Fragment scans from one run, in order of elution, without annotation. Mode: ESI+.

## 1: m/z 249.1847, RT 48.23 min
231.9740,"100.0" 101.0350,"90.0" 119.0780,"67.9" 99.0740,"59.3" 161.9951,"58.6" 78.8730,"56.2" 161.0241,"55.7" 118.0621,"54.1" 93.0510,"52.6" 57.9901,"43.5" 204.0960,"42.5" 133.0030,"41.2" 105.0431,"38.8" 83.0740,"36.6"

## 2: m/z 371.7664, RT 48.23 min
357.6981,"100.0" 355.9260,"13.5" 286.0721,"9.7" 73.0300,"7.8" 90.9540,"6.5" 284.9740,"3.8" 74.0070,"2.5" 92.0770,"2.2"

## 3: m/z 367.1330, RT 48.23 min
101.0330,"100.0" 198.0770,"27.2" 196.9801,"26.2" 59.0070,"16.1" 307.9751,"6.2" 87.0140,"5.1" 149.0971,"4.8" 350.4050,"4.7" 226.0491,"4.5" 336.1240,"3.9" 95.0561,"3.8" 182.8210,"3.5" 324.2581,"3.5" 311.0940,"3.5"

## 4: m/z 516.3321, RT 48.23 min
102.1090,"100.0" 225.0430,"42.9" 239.0410,"35.1" 221.1440,"28.9" 103.0700,"27.1" 119.0400,"11.4" 88.0420,"10.4" 384.8940,"10.3" 471.7740,"10.0" 356.6710,"9.8" 89.0260,"9.0" 314.3720,"7.8" 120.9780,"7.4" 479.5320,"7.1"

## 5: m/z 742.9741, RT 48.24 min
537.9371,"100.0" 510.9450,"89.3" 619.9080,"61.0" 495.8631,"59.5" 468.7560,"47.5" 184.0070,"39.0" 425.8191,"36.5" 453.8051,"35.5" 495.3370,"31.8" 440.6530,"31.3" 578.0500,"24.7" 467.9181,"23.1" 700.9291,"21.6" 506.0311,"21.3"

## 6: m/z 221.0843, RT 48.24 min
148.9581,"100.0" 90.9881,"20.1" 72.9620,"20.0" 75.0670,"8.4" 93.0250,"8.3" 177.0981,"7.2" 209.0690,"6.6" 95.0720,"4.4" 57.0171,"4.2" 121.0631,"4.1" 44.9640,"3.4" 109.0870,"3.1" 163.0831,"3.0" 107.0730,"2.8"

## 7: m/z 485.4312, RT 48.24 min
59.0291,"100.0" 102.1141,"55.6" 202.1170,"28.7" 357.8770,"16.6" 356.4380,"8.9" 100.9761,"8.7" 378.8560,"8.7" 429.4040,"8.3" 402.0840,"7.9" 325.7420,"7.5" 84.0060,"7.0" 468.1660,"6.7" 357.1490,"5.6" 370.8850,"5.3"

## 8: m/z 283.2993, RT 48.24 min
142.0661,"100.0" 88.0881,"37.8" 54.9341,"10.8"

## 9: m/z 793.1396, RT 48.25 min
102.1320,"100.0" 183.9280,"22.2" 315.2590,"19.2" 510.7491,"18.4" 316.3761,"18.3" 776.3181,"15.7" 466.0961,"15.7" 549.9271,"15.0" 157.1650,"10.8" 523.2530,"10.3" 549.0360,"9.8" 103.1200,"9.7" 581.8881,"9.6" 511.1370,"8.0"

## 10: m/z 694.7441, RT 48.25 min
553.9971,"100.0" 511.9240,"47.8" 526.9000,"43.7" 469.9310,"38.3" 427.8190,"35.6" 585.9680,"31.9" 484.7940,"16.2" 442.8190,"15.2" 385.7830,"14.9" 257.1671,"14.4" 426.7940,"12.1" 525.8450,"11.5" 441.7960,"10.9" 357.7811,"10.5"

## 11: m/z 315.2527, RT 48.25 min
203.1131,"100.0" 139.1190,"98.3" 121.1620,"55.1" 149.1150,"53.5" 91.0340,"51.9" 57.0241,"43.6" 92.0691,"33.7" 81.0200,"32.8" 71.0471,"32.0" 54.9190,"26.4" 97.0780,"23.7" 185.1201,"23.0" 226.2010,"21.9" 93.0460,"20.2"

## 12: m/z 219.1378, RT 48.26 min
99.9991,"100.0" 156.0150,"43.7" 111.0451,"38.2" 112.1030,"35.2" 174.0700,"30.2" 100.9890,"18.1" 55.0491,"17.0" 82.9890,"16.4" 155.0800,"14.1" 84.0120,"11.3" 128.9740,"8.9" 45.9221,"8.3" 130.0480,"8.3" 173.0991,"7.8"

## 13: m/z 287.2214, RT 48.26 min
99.0471,"100.0" 68.9641,"82.3" 111.0520,"73.8" 57.0431,"28.7" 160.9930,"28.1" 95.0120,"22.6" 149.0700,"21.6" 54.9670,"21.5" 269.1910,"21.5" 121.1090,"20.2" 227.2320,"19.2" 134.9760,"19.0" 107.1330,"18.4" 123.0641,"18.4"

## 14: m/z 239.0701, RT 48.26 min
221.0830,"100.0" 91.0460,"79.6" 44.9240,"67.4" 102.1220,"62.8" 89.1220,"58.1" 105.0071,"44.3" 56.9590,"43.8" 72.9990,"30.2" 133.0330,"29.8" 123.0710,"26.5" 95.0330,"21.4" 59.0090,"20.0" 137.0500,"18.8" 109.0900,"17.6"

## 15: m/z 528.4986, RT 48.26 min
102.1210,"100.0" 369.2140,"25.0" 104.0640,"23.5" 183.9291,"20.9" 88.0900,"10.8" 184.9240,"10.7" 105.0050,"6.7" 512.4090,"6.2" 84.9680,"5.8" 356.7150,"5.3" 379.1650,"5.2" 161.1420,"5.1" 410.7370,"4.8" 513.4090,"4.6"

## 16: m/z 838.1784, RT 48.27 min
184.2310,"100.0" 552.8430,"40.9" 801.1100,"24.2" 584.9180,"20.8" 558.0041,"17.1" 384.7831,"17.0" 483.8890,"15.1" 605.0950,"14.6" 509.8390,"14.3" 819.6690,"12.6" 398.9240,"11.6" 539.8650,"11.3" 697.6130,"10.8" 711.6000,"10.6"

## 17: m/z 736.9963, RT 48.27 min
102.1110,"100.0" 658.9350,"36.2" 510.9660,"30.0" 88.0820,"29.9" 552.8060,"25.9" 525.8100,"20.0" 384.8560,"19.3" 468.8270,"17.1" 426.8340,"15.4" 553.1790,"14.5" 74.0731,"11.0" 620.0800,"9.8" 356.8361,"9.7" 616.8351,"9.6"

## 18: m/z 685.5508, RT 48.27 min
570.6660,"100.0" 360.0400,"20.5" 358.9861,"15.9" 430.0210,"13.3" 183.9701,"11.0" 272.0990,"10.1" 355.0171,"9.5" 356.0690,"9.1" 429.0831,"8.7" 221.2341,"5.9" 72.9830,"5.8" 227.1040,"5.3" 167.1461,"5.3" 298.9911,"5.2"

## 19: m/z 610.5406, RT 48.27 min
355.0370,"100.0" 298.9890,"23.6" 575.5180,"20.5" 221.2031,"18.1" 311.3021,"14.2" 238.9770,"13.1" 468.8881,"12.2" 510.9771,"10.5" 102.1190,"9.7" 339.0620,"9.4" 239.2960,"8.4" 224.9090,"7.9" 414.8700,"7.9" 284.8951,"7.9"

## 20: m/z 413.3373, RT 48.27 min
102.1250,"100.0" 85.0440,"32.9" 111.0291,"29.2" 357.7380,"19.5" 128.9251,"18.6" 295.2511,"17.8" 101.0470,"12.5" 70.9601,"10.0" 73.9771,"9.1" 324.9960,"7.4" 268.0970,"7.2" 395.2060,"6.9" 358.0930,"6.1" 355.7000,"6.0"

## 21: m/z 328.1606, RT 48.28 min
239.0031,"100.0" 221.0220,"64.9" 225.1150,"26.8" 98.9640,"13.3" 72.9611,"8.2" 91.0210,"6.7" 238.2590,"6.1" 154.0430,"4.7" 57.0370,"4.1" 226.9610,"3.9" 233.9670,"3.9" 310.3790,"3.8" 176.1431,"3.6" 201.9920,"3.5"

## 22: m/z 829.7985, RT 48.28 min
570.5220,"100.0" 523.5460,"47.7" 184.0040,"32.4" 225.1840,"9.1" 95.0850,"7.2" 81.0010,"4.9" 571.0850,"4.7" 569.6360,"4.3" 83.0910,"4.2" 570.0701,"4.2" 649.5530,"4.0" 299.1440,"3.6" 272.1841,"3.2" 646.2610,"3.0"

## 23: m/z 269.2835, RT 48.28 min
99.0510,"100.0" 54.9671,"32.9" 56.9821,"9.3" 82.9961,"4.7" 69.0141,"3.9" 81.0980,"3.9" 97.0851,"3.8" 71.0370,"3.3" 213.0671,"3.0" 94.8980,"2.8" 121.1030,"2.3" 109.1221,"2.2" 111.1450,"2.0"

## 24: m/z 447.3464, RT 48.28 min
148.9980,"100.0" 361.9400,"46.9" 149.9320,"32.1" 102.1141,"23.5" 73.9751,"19.8" 360.8600,"16.5" 359.9590,"16.1" 72.9640,"15.2" 99.0540,"14.4" 361.2701,"14.1" 86.0450,"13.3" 133.1060,"13.0" 82.9600,"11.9" 169.0901,"11.7"

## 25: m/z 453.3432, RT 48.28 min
435.2500,"100.0" 102.1390,"33.6" 336.1731,"27.1" 209.0981,"14.4" 435.8541,"13.5" 326.1331,"12.8" 264.8870,"6.2" 411.3640,"4.9" 335.2070,"4.9" 81.0260,"4.7" 227.9970,"4.5" 415.1651,"4.4" 393.1050,"4.4" 240.0271,"4.3"

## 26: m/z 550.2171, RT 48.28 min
384.7260,"100.0" 426.7340,"66.6" 356.8221,"35.3" 468.7930,"25.8" 510.9110,"16.3" 469.1860,"12.4" 225.0210,"5.5" 241.1180,"4.9" 240.1130,"4.8" 301.1201,"4.5" 383.9240,"3.9" 223.1770,"3.5" 221.0180,"3.3" 372.0410,"3.2"

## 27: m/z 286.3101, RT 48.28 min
57.0000,"100.0" 85.0210,"53.0" 99.1040,"37.9" 243.8911,"26.5" 71.0550,"25.6" 83.0390,"25.0" 68.9670,"24.7" 97.0690,"23.4" 268.2700,"21.1" 125.0691,"16.6" 203.8300,"15.1" 241.0231,"15.0" 213.1791,"13.5" 204.1881,"13.0"

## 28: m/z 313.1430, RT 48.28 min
203.1891,"100.0" 139.0381,"94.0" 91.1151,"64.0" 121.1470,"60.0" 149.0480,"57.9" 54.8961,"50.4" 226.0410,"48.1" 92.1261,"45.9" 81.0660,"40.3" 71.0120,"30.0" 185.0580,"21.4" 92.9830,"20.9" 69.0370,"15.6" 225.1330,"14.9"

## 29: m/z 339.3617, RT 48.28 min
56.9351,"100.0" 83.0771,"88.9" 97.0551,"78.6" 68.9951,"63.1" 322.3141,"61.7" 111.0400,"61.4" 304.3030,"55.4" 71.0001,"47.4" 95.1291,"41.9" 135.1150,"38.2" 54.9680,"36.2" 85.1141,"36.2" 81.0340,"32.6" 98.1370,"31.7"

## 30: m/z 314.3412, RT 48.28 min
90.9861,"100.0" 225.0611,"73.3" 92.0051,"56.8" 54.9700,"53.4" 148.9491,"37.2" 81.0340,"31.4" 150.0181,"29.0" 56.9891,"7.0" 99.0190,"6.5" 88.1031,"3.9" 226.1061,"3.5" 71.0690,"3.5" 79.0100,"2.5" 153.1520,"2.4"

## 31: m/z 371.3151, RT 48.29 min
286.9261,"100.0" 73.0310,"76.8" 91.0150,"70.4" 357.0601,"47.4" 285.0320,"42.5" 128.9220,"32.1" 355.0421,"29.0" 111.0990,"26.1" 286.1250,"20.7" 75.0310,"20.5" 301.1611,"16.9" 93.1310,"14.8" 129.8930,"14.5" 74.0320,"14.1"

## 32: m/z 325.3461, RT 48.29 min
57.0120,"100.0" 85.0171,"64.8" 69.0670,"56.9" 97.0380,"50.8" 54.9860,"48.2" 163.0441,"41.8" 111.1470,"39.8" 123.1041,"30.3" 239.1311,"28.5" 194.9440,"27.1" 265.1300,"26.3" 95.0100,"25.8" 121.0141,"25.6" 175.0120,"23.1"

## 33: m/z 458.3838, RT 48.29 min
127.0680,"100.0" 88.0990,"98.7" 203.1520,"46.3" 199.0480,"38.5" 74.1030,"28.5" 185.0691,"26.9" 180.9001,"21.8" 358.2510,"21.2" 153.0671,"19.6" 329.7720,"17.5" 156.1350,"15.5" 133.0171,"13.5" 85.9991,"13.2" 217.1301,"12.8"

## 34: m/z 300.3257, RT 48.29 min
56.9370,"100.0" 68.9360,"43.3" 71.0500,"35.7" 282.2810,"33.9" 283.2310,"29.5" 82.9631,"27.3" 97.0451,"25.6" 240.0480,"25.1" 54.9370,"20.5" 123.0571,"18.9" 72.0180,"18.7" 107.9970,"17.3" 109.0710,"16.8" 254.2190,"15.5"

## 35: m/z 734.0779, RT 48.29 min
102.1370,"100.0" 184.0381,"73.6" 73.9260,"34.9" 465.8140,"29.0" 88.0751,"21.9" 578.9460,"18.8" 564.7861,"18.3" 384.8210,"16.1" 644.8740,"15.1" 468.9090,"13.7" 423.8070,"12.8" 426.7650,"12.8" 470.0550,"12.6" 509.7350,"12.3"

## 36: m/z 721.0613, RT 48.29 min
554.0171,"100.0" 498.7610,"74.3" 471.7670,"69.1" 328.2740,"64.8" 497.9481,"63.7" 488.8370,"59.8" 102.0840,"59.3" 146.9370,"49.1" 666.6630,"48.0" 524.9780,"46.5" 668.5030,"46.0" 500.8700,"43.1" 85.0451,"42.2" 482.4800,"42.0"

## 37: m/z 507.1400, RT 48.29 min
123.0340,"100.0" 353.8000,"77.7" 382.0000,"75.6" 424.0050,"33.7" 395.8841,"30.2" 123.9510,"27.9" 285.0591,"23.1" 88.0600,"21.5" 380.7010,"17.7" 490.3630,"16.8" 465.7990,"15.2" 491.3191,"14.3" 412.1180,"13.6" 353.2821,"13.0"

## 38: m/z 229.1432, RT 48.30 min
100.0790,"100.0" 69.0240,"23.9" 54.9030,"23.8" 114.1201,"20.2" 151.0330,"19.0" 88.0331,"16.5" 115.0510,"16.5" 95.0600,"14.1" 104.9990,"11.4" 83.0060,"10.7" 57.0000,"8.9" 108.0120,"8.7" 109.0520,"8.6" 183.2260,"8.1"

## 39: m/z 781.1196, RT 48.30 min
88.1120,"100.0" 551.9561,"70.4" 583.7820,"19.3" 598.3521,"17.2" 584.1870,"15.7" 510.0790,"14.0" 523.7760,"13.6" 524.8520,"11.0" 722.5421,"10.9" 184.1720,"10.7" 183.8400,"9.5" 651.9771,"8.9" 550.9280,"7.9" 509.7380,"7.8"

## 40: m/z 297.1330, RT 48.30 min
227.1130,"100.0" 225.0420,"36.1" 90.9710,"25.8" 72.9871,"25.2" 56.9810,"23.0" 226.0640,"20.5" 228.9890,"15.5" 69.0041,"14.7" 283.0190,"13.4" 81.0580,"12.9" 93.0450,"11.2" 82.9771,"11.2" 281.1750,"8.6" 97.1000,"8.0"

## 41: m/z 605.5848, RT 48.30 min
605.5820,"100.0" 346.2451,"55.3" 299.2540,"49.3" 570.5840,"43.0" 95.0671,"21.1" 71.0870,"11.8" 109.0741,"11.2" 83.0190,"11.1" 68.9690,"10.4" 121.1140,"9.9" 97.1230,"9.7" 81.0400,"8.8" 135.1650,"8.3" 85.0020,"8.2"

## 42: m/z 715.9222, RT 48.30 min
510.9920,"100.0" 384.7920,"93.3" 468.8611,"89.8" 578.9920,"77.5" 426.7701,"74.1" 542.9660,"45.7" 605.9850,"45.3" 514.8311,"35.5" 441.7080,"34.0" 591.9401,"28.7" 356.6790,"22.9" 400.7491,"19.1" 483.8920,"19.1" 565.1141,"17.9"

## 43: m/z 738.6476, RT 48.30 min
184.0421,"100.0" 185.0300,"16.1" 102.0511,"8.7" 534.8890,"7.0" 95.0640,"3.5" 88.0980,"2.7" 528.8000,"2.6" 721.6000,"2.2" 556.1110,"2.1" 492.5860,"2.0"

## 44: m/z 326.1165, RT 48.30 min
242.0051,"100.0" 58.9310,"31.4" 182.9780,"8.9" 56.9621,"8.2" 120.9070,"8.0" 70.9891,"7.6" 116.9571,"7.5" 266.0060,"5.1" 283.9990,"4.4" 165.0700,"4.2" 100.9990,"4.2" 298.2080,"3.3" 210.1611,"3.3" 133.0781,"3.1"

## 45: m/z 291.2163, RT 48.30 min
291.2120,"100.0" 121.0310,"77.5" 56.9530,"41.4" 197.1661,"19.3" 196.8601,"17.2" 273.1421,"15.0" 235.0661,"14.2" 213.0490,"13.6" 104.9290,"12.3" 70.9820,"11.3" 177.2221,"10.4" 255.0970,"9.7" 137.0390,"9.6" 109.0400,"9.6"

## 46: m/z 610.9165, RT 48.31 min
356.0820,"100.0" 354.9120,"40.9" 355.2680,"31.3" 239.0950,"21.3" 300.0670,"20.7" 384.7440,"17.1" 426.9160,"13.8" 284.9600,"13.4" 240.2231,"13.3" 285.9530,"12.5" 510.8371,"12.3" 298.9060,"10.8" 542.7720,"9.8" 90.9680,"9.7"

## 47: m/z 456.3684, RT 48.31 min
102.1190,"100.0" 74.0230,"11.3" 88.0590,"11.2" 85.0520,"11.2" 232.0571,"8.0" 356.7450,"6.4" 358.7421,"5.7" 438.3930,"4.3" 386.6810,"3.6" 355.8271,"3.3" 353.1130,"3.0" 230.8570,"3.0" 206.0030,"2.8" 303.0940,"2.8"

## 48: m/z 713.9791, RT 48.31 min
508.9920,"100.0" 424.9030,"84.0" 466.8260,"74.5" 382.8200,"73.3" 577.0460,"48.4" 604.0170,"44.6" 512.9930,"42.7" 481.8961,"40.5" 397.6880,"40.4" 540.9190,"34.9" 439.9610,"31.3" 576.6431,"31.1" 590.1400,"24.1" 562.8810,"22.3"

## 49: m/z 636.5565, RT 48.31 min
400.7690,"100.0" 512.8460,"82.5" 470.8320,"76.1" 442.7820,"67.0" 356.8350,"65.0" 428.8220,"51.2" 498.9011,"49.9" 496.9590,"47.9" 484.7450,"46.1" 601.3880,"43.3" 485.8181,"36.7" 499.8200,"31.6" 337.3441,"30.7" 538.8580,"30.3"

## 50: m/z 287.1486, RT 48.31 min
98.9821,"100.0" 111.0480,"55.4" 69.0530,"51.6" 54.8980,"41.8" 125.0400,"39.6" 95.1181,"34.4" 269.1301,"27.2" 109.0631,"22.3" 81.0800,"16.3" 97.0010,"16.3" 83.0221,"15.9" 161.0410,"15.1" 72.9660,"15.0" 175.2231,"14.1"

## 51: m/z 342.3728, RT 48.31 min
99.0370,"100.0" 56.9551,"81.4" 100.0060,"51.9" 73.0501,"42.3" 97.0350,"34.4" 258.0450,"32.7" 82.9780,"29.2" 325.2031,"24.1" 81.0470,"21.4" 239.9581,"19.3" 118.9411,"18.3" 74.0260,"18.3" 325.8720,"15.5" 206.9730,"15.2"

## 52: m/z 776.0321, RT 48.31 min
510.8980,"100.0" 426.7890,"64.3" 716.0551,"62.5" 542.8470,"59.4" 468.8610,"58.2" 578.9850,"57.7" 514.7750,"34.3" 483.7510,"26.7" 592.0040,"25.2" 526.8381,"21.2" 441.6710,"19.3" 384.6540,"19.2" 553.0190,"19.1" 605.8680,"18.1"

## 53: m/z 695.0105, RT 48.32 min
555.0010,"100.0" 512.9921,"50.3" 470.8380,"41.1" 527.9890,"33.4" 586.9630,"33.2" 428.8450,"32.9" 442.8940,"21.1" 386.8320,"17.5" 485.7930,"14.7" 511.8560,"10.4" 402.4801,"10.0" 358.7590,"9.3" 443.8820,"7.6" 591.0990,"6.2"

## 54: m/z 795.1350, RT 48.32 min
102.1021,"100.0" 552.1080,"14.7" 184.0271,"13.0" 524.8440,"8.4" 556.7450,"6.6" 583.9640,"5.3" 509.9790,"4.7" 441.0830,"4.2" 467.7990,"4.2" 564.8201,"4.0" 549.4510,"3.9" 441.4691,"3.5" 509.6140,"2.8" 710.2800,"2.4"

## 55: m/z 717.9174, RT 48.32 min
512.9371,"100.0" 523.7130,"75.4" 470.9211,"72.5" 428.7410,"65.3" 565.8820,"50.2" 495.8270,"48.4" 544.9680,"45.4" 386.7500,"42.0" 400.7500,"38.1" 608.0670,"35.7" 442.9101,"32.8" 511.9151,"30.9" 384.7440,"30.4" 580.8550,"24.4"

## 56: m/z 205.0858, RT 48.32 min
177.9020,"100.0" 149.0330,"62.8" 88.0250,"62.5" 164.9110,"56.3" 159.8880,"55.8" 150.1481,"53.9" 54.9371,"47.1" 118.9300,"43.3" 163.9870,"41.7" 56.9880,"40.0" 87.0780,"31.3" 121.0240,"31.2" 100.9181,"30.5" 123.0011,"25.9"

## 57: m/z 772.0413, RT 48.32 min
465.9101,"100.0" 224.9891,"81.8" 299.0240,"72.9" 423.8660,"56.0" 221.1460,"52.9" 603.1050,"47.1" 713.0060,"46.2" 507.7630,"42.2" 239.1460,"39.4" 539.8400,"37.7" 511.8620,"36.7" 222.1350,"32.3" 561.9990,"31.7" 149.0430,"31.3"

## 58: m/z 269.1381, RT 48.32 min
98.9430,"100.0" 99.9720,"46.2" 56.9711,"33.3" 158.1011,"19.5" 87.9510,"13.1" 71.0080,"11.4" 85.0621,"7.7" 70.0150,"7.4" 97.0490,"6.9" 125.1290,"6.6" 227.8281,"6.1" 95.0511,"5.9" 168.0920,"5.4" 83.0161,"5.3"

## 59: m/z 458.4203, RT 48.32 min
88.0710,"100.0" 458.4160,"86.9" 74.0660,"54.1" 308.3420,"52.1" 203.0741,"49.2" 180.8700,"30.3" 102.1180,"30.0" 185.1170,"29.4" 199.0381,"22.1" 358.7340,"21.3" 206.1310,"21.2" 103.1200,"20.5" 356.7031,"16.6" 293.3081,"15.4"

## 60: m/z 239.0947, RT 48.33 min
222.0011,"100.0" 91.1110,"40.5" 89.0820,"40.3" 58.9570,"31.2" 103.0091,"22.3" 72.9241,"21.3" 111.1150,"21.0" 56.9550,"20.5" 152.1161,"16.4" 169.9181,"15.9" 82.9470,"15.6" 183.8841,"15.5" 138.0921,"15.3" 95.0190,"15.2"

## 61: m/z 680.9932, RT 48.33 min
556.8821,"100.0" 445.6810,"89.3" 530.3210,"69.8" 529.7640,"55.4" 388.9481,"55.3" 387.6990,"53.6" 403.7551,"48.0" 514.7150,"46.5" 299.0690,"43.8" 472.9840,"41.8" 663.2620,"41.6" 515.1760,"41.2" 238.9511,"40.5" 487.9200,"40.4"

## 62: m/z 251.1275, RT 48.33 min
58.9361,"100.0" 148.9720,"23.8" 98.9341,"23.1" 95.0530,"12.8" 233.1151,"9.8" 120.0630,"7.1" 153.0571,"4.8" 163.0390,"4.7" 191.1541,"4.1" 77.0030,"3.4" 121.0001,"3.2" 105.0070,"3.1" 117.1340,"3.0" 133.0230,"2.8"

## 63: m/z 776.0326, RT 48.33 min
512.8300,"100.0" 516.7880,"57.1" 102.1250,"53.2" 470.9060,"42.3" 428.8670,"41.9" 544.7540,"40.7" 717.9560,"40.4" 443.7680,"35.0" 581.1890,"32.3" 593.9120,"27.2" 607.8740,"25.4" 528.7141,"25.4" 88.1050,"21.7" 566.7870,"19.3"

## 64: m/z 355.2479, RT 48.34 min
285.0331,"100.0" 73.0141,"65.3" 91.0650,"63.9" 56.9600,"17.9" 249.1431,"17.7" 267.1300,"15.6" 268.9411,"15.3" 221.0630,"9.7" 149.1130,"6.4" 277.0700,"4.2" 165.0690,"4.1" 231.0870,"4.0" 133.0921,"3.8" 147.1630,"3.7"

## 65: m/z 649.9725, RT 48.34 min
550.0181,"100.0" 507.8491,"92.6" 465.8021,"48.0" 438.8360,"38.0" 522.7420,"36.6" 423.8900,"33.4" 582.1371,"30.5" 396.6660,"24.5" 480.7930,"23.1" 525.9940,"21.7" 382.2780,"20.6" 483.8820,"19.4" 555.0220,"18.8" 466.2130,"18.6"

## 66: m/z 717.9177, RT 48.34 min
184.0450,"100.0" 524.8320,"79.2" 429.8190,"54.7" 514.0780,"42.5" 566.9741,"34.4" 387.6840,"33.6" 356.8391,"30.7" 545.8770,"28.1" 539.8970,"27.2" 386.8141,"27.2" 468.8280,"25.4" 554.0251,"25.3" 384.7630,"23.8" 185.0780,"23.7"

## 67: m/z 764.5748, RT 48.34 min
184.0161,"100.0" 102.1060,"18.6" 625.4810,"16.7" 679.6910,"11.5" 707.4661,"4.4" 283.1451,"3.8" 670.7471,"3.6" 257.1880,"2.7" 339.1051,"2.6" 97.0820,"2.6" 137.0500,"2.4" 661.3251,"2.3" 683.3350,"2.2" 521.4401,"2.1"

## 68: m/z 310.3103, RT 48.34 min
101.0570,"100.0" 58.9660,"56.9" 57.0550,"36.1" 97.0330,"19.0" 123.0480,"17.5" 83.0680,"17.3" 265.2680,"14.9" 70.9950,"13.3" 69.0370,"11.8" 111.1450,"11.8" 95.0571,"11.3" 59.9630,"8.6" 80.9510,"8.5" 275.3160,"8.0"

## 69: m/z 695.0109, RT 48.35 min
239.0850,"100.0" 224.9751,"64.5" 221.0320,"59.6" 298.9520,"55.9" 295.0561,"51.4" 369.0421,"40.5" 555.9950,"36.6" 167.0091,"30.1" 148.9151,"24.1" 226.9260,"15.8" 387.7001,"12.7" 513.9370,"11.7" 313.0410,"9.9" 281.0581,"9.8"

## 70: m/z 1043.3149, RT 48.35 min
552.9741,"100.0" 511.0000,"65.6" 426.7490,"54.8" 526.0390,"47.1" 553.3560,"35.3" 468.9030,"34.9" 384.8760,"31.2" 356.7670,"29.9" 443.1131,"27.7" 525.6690,"22.4" 484.0820,"18.1" 357.1990,"17.5" 521.0500,"17.4" 550.9330,"16.2"

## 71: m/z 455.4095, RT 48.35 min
231.2901,"100.0" 102.1120,"80.7" 230.9471,"65.3" 167.1980,"43.1" 149.1411,"42.2" 71.0811,"37.3" 385.7340,"33.4" 57.0370,"26.9" 358.1081,"21.7" 354.9261,"18.6" 371.7541,"18.0" 184.0211,"17.3" 437.3081,"17.1" 111.1090,"16.1"

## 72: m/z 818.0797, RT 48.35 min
184.1500,"100.0" 553.1060,"38.8" 358.9621,"33.1" 185.1130,"32.8" 468.7790,"24.3" 510.9660,"24.0" 523.8380,"19.5" 525.9051,"16.4" 298.8591,"15.1" 758.0750,"14.8" 508.7010,"13.8" 678.3780,"13.4" 120.9370,"12.5" 320.0810,"11.7"

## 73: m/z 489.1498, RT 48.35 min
418.8930,"100.0" 411.0860,"99.1" 105.0390,"83.3" 122.9870,"46.0" 74.0360,"32.2" 148.9300,"24.7" 471.2891,"24.0" 75.0290,"23.1" 419.3650,"22.8" 88.0570,"21.3" 72.9070,"20.4" 401.2770,"15.8" 454.5221,"14.2" 102.1311,"14.2"

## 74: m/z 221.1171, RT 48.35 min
91.0560,"100.0" 72.8970,"96.7" 92.1150,"63.3" 74.0571,"56.0" 87.0741,"10.2" 162.0211,"8.3" 180.1020,"7.2" 95.0621,"6.3" 166.0790,"6.2" 74.9450,"5.9" 56.9680,"5.1" 134.0150,"4.9" 207.9161,"4.1" 194.1090,"4.0"

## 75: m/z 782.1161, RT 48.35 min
184.0650,"100.0" 552.9210,"20.7" 584.8840,"9.9" 468.9120,"5.1" 85.9920,"4.8" 525.7620,"4.3" 526.1721,"4.0" 557.8620,"3.4" 426.8790,"2.9" 384.8110,"2.8" 553.3740,"2.7" 511.0320,"2.4"

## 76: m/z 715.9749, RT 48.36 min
468.9510,"100.0" 510.9240,"99.7" 384.8320,"95.8" 606.0280,"67.1" 426.6580,"62.5" 426.9871,"54.7" 578.9080,"50.7" 441.6761,"42.1" 542.8990,"41.7" 483.8290,"39.5" 514.6801,"37.9" 715.9760,"34.1" 591.8851,"33.6" 563.9951,"26.9"

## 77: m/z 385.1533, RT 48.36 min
227.0530,"100.0" 225.0330,"67.2" 223.0530,"41.5" 358.6880,"40.2" 241.1120,"37.8" 239.0710,"37.8" 301.0190,"37.3" 221.1010,"34.8" 167.0101,"27.5" 298.9760,"27.1" 149.0271,"26.4" 226.0501,"25.8" 73.0110,"20.8" 229.0180,"19.1"

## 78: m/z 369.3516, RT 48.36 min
129.0450,"100.0" 111.0031,"78.6" 147.0491,"44.7" 101.0571,"44.1" 284.9911,"40.9" 73.0041,"26.1" 91.0780,"25.8" 71.0340,"22.9" 56.9930,"19.0" 357.7190,"17.1" 355.0920,"15.4" 300.9380,"7.7" 149.0060,"6.6" 166.9261,"5.6"

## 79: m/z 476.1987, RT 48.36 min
142.0040,"100.0" 88.0480,"88.6" 227.0550,"78.6" 372.0840,"72.9" 223.0631,"56.3" 225.9010,"49.0" 298.0250,"46.9" 102.1300,"45.6" 240.0161,"39.4" 297.1251,"38.1" 224.2220,"32.6" 150.9440,"32.5" 167.0830,"26.2" 225.0170,"25.1"

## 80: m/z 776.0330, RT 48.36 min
513.9510,"100.0" 546.0291,"79.2" 512.7930,"68.1" 609.0071,"66.4" 581.7961,"65.6" 719.0710,"62.0" 471.6520,"56.9" 428.9041,"44.3" 429.7920,"40.9" 472.0520,"39.9" 549.9490,"39.4" 356.8061,"38.3" 486.8351,"36.0" 511.9331,"36.0"

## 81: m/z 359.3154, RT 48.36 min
98.9921,"100.0" 100.0780,"42.1" 270.0360,"17.4" 56.9050,"10.5" 54.9531,"9.0" 123.1571,"7.4" 341.1300,"6.9" 95.0820,"6.3" 84.9690,"5.5" 80.9300,"5.4" 71.0130,"5.3" 177.0630,"4.4" 97.0750,"4.0" 226.0491,"3.9"

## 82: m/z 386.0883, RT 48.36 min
357.7510,"100.0" 226.0181,"63.3" 224.9950,"48.3" 239.9361,"39.0" 222.0670,"26.9" 300.0470,"19.6" 167.0130,"18.3" 148.9680,"17.2" 73.0250,"14.6" 91.0521,"14.5" 221.1290,"11.5" 74.0711,"11.0" 239.0190,"10.8" 226.9400,"8.6"

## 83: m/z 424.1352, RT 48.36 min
98.9981,"100.0" 353.9330,"25.5" 89.0800,"14.7" 214.8360,"11.6" 406.4100,"10.4" 88.1020,"6.7" 364.1281,"6.6" 328.0681,"6.6" 102.1251,"6.3" 201.9630,"6.1" 381.8681,"5.8" 405.8810,"5.6" 335.7771,"4.7" 395.7600,"4.4"

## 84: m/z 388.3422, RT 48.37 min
129.1111,"100.0" 111.1200,"58.8" 146.9360,"58.0" 101.0500,"25.5" 71.0820,"17.2" 355.1290,"14.8" 56.9260,"10.3" 228.0321,"9.2" 102.1110,"7.0" 91.0770,"6.5" 284.8900,"6.4" 72.9080,"6.3" 241.1270,"5.7" 227.0820,"5.2"

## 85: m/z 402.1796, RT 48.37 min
225.0311,"100.0" 226.0181,"96.3" 99.0531,"87.1" 296.1690,"76.2" 240.0370,"75.9" 222.0981,"52.0" 239.0330,"49.2" 100.0540,"45.1" 221.0941,"36.1" 299.9420,"35.3" 314.0901,"29.2" 148.9530,"29.1" 295.0171,"28.5" 167.0460,"24.4"

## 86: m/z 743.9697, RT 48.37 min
620.9070,"100.0" 538.9480,"90.1" 496.9011,"46.3" 412.7890,"45.1" 511.6900,"41.4" 454.8180,"38.8" 469.8980,"29.7" 512.0430,"28.8" 427.7670,"24.5" 525.9141,"15.8" 468.7730,"13.7" 426.8110,"11.8" 578.7830,"10.3" 384.8940,"10.3"

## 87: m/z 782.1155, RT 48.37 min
184.0390,"100.0" 88.1020,"39.0" 185.1550,"20.4" 553.9190,"19.1" 585.9271,"15.5" 427.6681,"7.7" 526.9431,"6.2" 511.7340,"5.1" 469.7900,"5.0" 89.1201,"4.6" 512.0890,"4.4" 124.9311,"3.8" 553.0941,"3.5" 511.2540,"3.1"

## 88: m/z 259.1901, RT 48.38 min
129.0450,"100.0" 110.9581,"85.5" 122.9390,"75.4" 100.9980,"72.0" 56.9610,"62.8" 98.9750,"54.4" 199.1291,"49.7" 216.9440,"42.5" 175.0880,"42.2" 133.0481,"39.4" 146.9980,"38.4" 241.1221,"35.1" 105.0100,"34.9" 54.9590,"32.2"

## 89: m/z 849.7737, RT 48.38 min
576.5190,"100.0" 575.5720,"69.7" 550.4540,"64.4" 578.5430,"48.1" 109.0700,"37.3" 577.5820,"36.7" 551.5510,"36.5" 549.4380,"26.1" 552.6201,"24.0" 97.0010,"21.5" 95.0591,"21.2" 82.9140,"19.6" 666.7621,"17.6" 85.9600,"11.5"

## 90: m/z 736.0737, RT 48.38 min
102.0850,"100.0" 88.0970,"32.8" 657.6901,"14.0" 551.8911,"13.4" 524.8911,"12.5" 556.7401,"11.1" 509.8280,"10.8" 183.9920,"9.5" 552.2530,"8.7" 468.1670,"8.0" 525.9820,"7.4" 676.0030,"7.2" 468.9011,"6.9" 481.9890,"6.3"

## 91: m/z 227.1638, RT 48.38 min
54.9781,"100.0" 83.0151,"40.4" 72.9731,"17.4" 100.0840,"4.6" 107.0460,"3.3" 68.9850,"3.1" 57.0240,"2.1"

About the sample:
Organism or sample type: Homo sapiens
Acquired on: Orbitrap Eclipse
Preparation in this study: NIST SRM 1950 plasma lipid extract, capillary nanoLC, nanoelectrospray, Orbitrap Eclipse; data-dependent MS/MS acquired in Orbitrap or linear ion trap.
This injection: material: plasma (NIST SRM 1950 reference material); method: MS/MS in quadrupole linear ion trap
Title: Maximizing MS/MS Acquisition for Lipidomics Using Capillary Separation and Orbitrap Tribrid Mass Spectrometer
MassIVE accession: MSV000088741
